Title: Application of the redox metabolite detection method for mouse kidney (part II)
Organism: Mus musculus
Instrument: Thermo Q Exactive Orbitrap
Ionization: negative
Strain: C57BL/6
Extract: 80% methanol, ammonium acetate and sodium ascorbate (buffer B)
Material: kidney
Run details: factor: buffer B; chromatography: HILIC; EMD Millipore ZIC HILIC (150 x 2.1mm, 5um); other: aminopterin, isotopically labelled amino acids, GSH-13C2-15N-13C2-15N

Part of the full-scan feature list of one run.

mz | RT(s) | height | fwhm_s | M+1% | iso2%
112.017 | 235 | 1.2e5 | 7 | - | -
230.140 | 235 | 8.3e4 | 12 | - | -
149.995 | 235 | 7.6e4 | 46 | - | -
245.030 | 235 | 6.6e4 | 21 | - | -
331.031 | 236 | 1.4e5 | 14 | 6 | -
100.041 | 236 | 1.3e5 | 19 | - | -
246.008 | 236 | 1.2e5 | 31 | - | -
215.020 | 236 | 9.5e4 | 27 | - | -
186.041 | 236 | 9.3e4 | 21 | - | -
272.125 | 236 | 9.2e4 | 6 | - | -
118.041 | 236 | 7.6e4 | 12 | - | -
157.034 | 236 | 7.4e4 | 10 | - | -
160.025 | 237 | 2.3e5 | 25 | - | -
160.949 | 237 | 1.8e5 | 157 | - | -
524.235 | 237 | 8.1e4 | 27 | 37 | -
201.113 | 237 | 7.5e4 | 7 | - | -
133.002 | 237 | 7.3e4 | 7 | - | -
116.035 | 237 | 7.2e4 | 9 | - | -
854.589 | 237 | 6.9e4 | 6 | - | -
151.013 | 239 | 3.1e5 | 16 | - | -
220.029 | 239 | 2.3e5 | 17 | - | -
77.013 | 239 | 2.1e5 | 18 | - | -
385.094 | 239 | 6.8e4 | 4 | - | -
217.119 | 240 | 4.4e5 | 34 | - | -
273.016 | 240 | 2.0e5 | 21 | - | -
105.008 | 240 | 1.4e5 | 19 | - | -
175.098 | 240 | 1.2e5 | 18 | - | -
232.119 | 240 | 9.1e4 | 25 | - | -
128.997 | 240 | 7.2e4 | 27 | - | -
146.908 | 242 | 5.0e5 | 18 | - | -
200.020 | 242 | 3.6e5 | 22 | - | -
104.043 | 242 | 2.9e5 | 21 | - | -
258.146 | 242 | 2.5e5 | 31 | - | -
109.041 | 242 | 1.3e5 | 16 | - | -
172.995 | 242 | 9.1e4 | 13 | - | -
188.969 | 242 | 8.8e4 | 13 | - | -
230.997 | 242 | 7.6e4 | 16 | - | -
380.079 | 242 | 7.2e4 | 12 | - | -
251.078 | 242 | 7.2e4 | 13 | - | -
157.051 | 242 | 7.2e4 | 19 | - | -
112.017 | 243 | 2.1e5 | 12 | - | -
401.058 | 243 | 1.9e5 | 12 | - | -
189.096 | 243 | 1.2e5 | 18 | - | -
267.233 | 243 | 1.2e5 | 10 | 5 | -
241.145 | 243 | 9.4e4 | 4 | - | -
190.031 | 243 | 8.6e4 | 15 | - | -
325.108 | 245 | 2.4e5 | 15 | 15 | -
143.046 | 245 | 6.3e5 | 22 | - | -
104.007 | 245 | 4.9e5 | 16 | - | -
379.076 | 245 | 4.6e5 | 15 | - | -
130.999 | 245 | 3.1e5 | 16 | - | -
148.907 | 245 | 2.2e5 | 16 | - | -
142.999 | 245 | 1.4e5 | 9 | - | -
252.030 | 245 | 1.4e5 | 18 | - | -
361.042 | 245 | 7.3e4 | 16 | - | -
294.029 | 245 | 6.7e4 | 16 | - | -
127.077 | 245 | 6.6e4 | 18 | - | -
133.014 | 246 | 4.8e5 | 13 | - | -
187.109 | 246 | 3.9e5 | 33 | - | -
159.030 | 246 | 1.7e5 | 13 | - | -
158.082 | 246 | 1.7e5 | 28 | - | -
192.038 | 246 | 1.6e5 | 19 | - | -
274.012 | 246 | 1.5e5 | 18 | - | -
207.139 | 246 | 9.4e4 | 43 | - | -
74.025 | 246 | 9.1e4 | 24 | - | -
819.563 | 246 | 8.6e4 | 33 | - | -
248.972 | 246 | 7.7e4 | 15 | - | -
232.998 | 248 | 1.6e5 | 18 | - | -
288.990 | 248 | 9.4e4 | 14 | - | -
211.016 | 248 | 5.7e5 | 22 | 14 | -
134.008 | 248 | 4.7e5 | 19 | - | -
234.008 | 248 | 4.4e5 | 20 | 9 | 23
408.145 | 248 | 3.1e5 | 16 | - | -
160.062 | 248 | 2.9e5 | 21 | - | -
131.071 | 248 | 2.3e5 | 25 | - | -
219.015 | 248 | 1.4e5 | 24 | - | -
131.035 | 248 | 1.0e5 | 30 | - | -
293.124 | 248 | 8.7e4 | 7 | - | -
728.155 | 248 | 8.6e4 | 9 | - | -
846.593 | 248 | 8.3e4 | 4 | - | -
201.113 | 248 | 8.2e4 | 10 | - | -
450.108 | 248 | 8.0e4 | 4 | - | -
272.990 | 248 | 7.1e4 | 4 | - | -
363.000 | 249 | 1.7e5 | 19 | 5 | 19
249.063 | 249 | 1.4e5 | 16 | - | -
179.989 | 249 | 8.1e4 | 15 | - | -
226.990 | 249 | 8.1e4 | 17 | - | -
445.140 | 249 | 7.3e4 | 9 | - | -
225.186 | 249 | 7.1e4 | 8 | - | -
91.040 | 249 | 7.0e4 | 6 | - | -
301.093 | 249 | 6.7e4 | 13 | - | -
74.001 | 251 | 1.6e5 | 18 | - | -
243.099 | 251 | 9.8e4 | 13 | - | -
392.069 | 251 | 7.9e4 | 18 | - | -
409.148 | 251 | 7.2e4 | 14 | - | -
227.129 | 252 | 1.3e5 | 34 | - | -
422.095 | 252 | 1.2e5 | 20 | - | -
232.925 | 252 | 1.2e5 | 3 | - | -
335.055 | 252 | 9.6e4 | 15 | - | -
171.066 | 252 | 9.4e4 | 68 | - | -
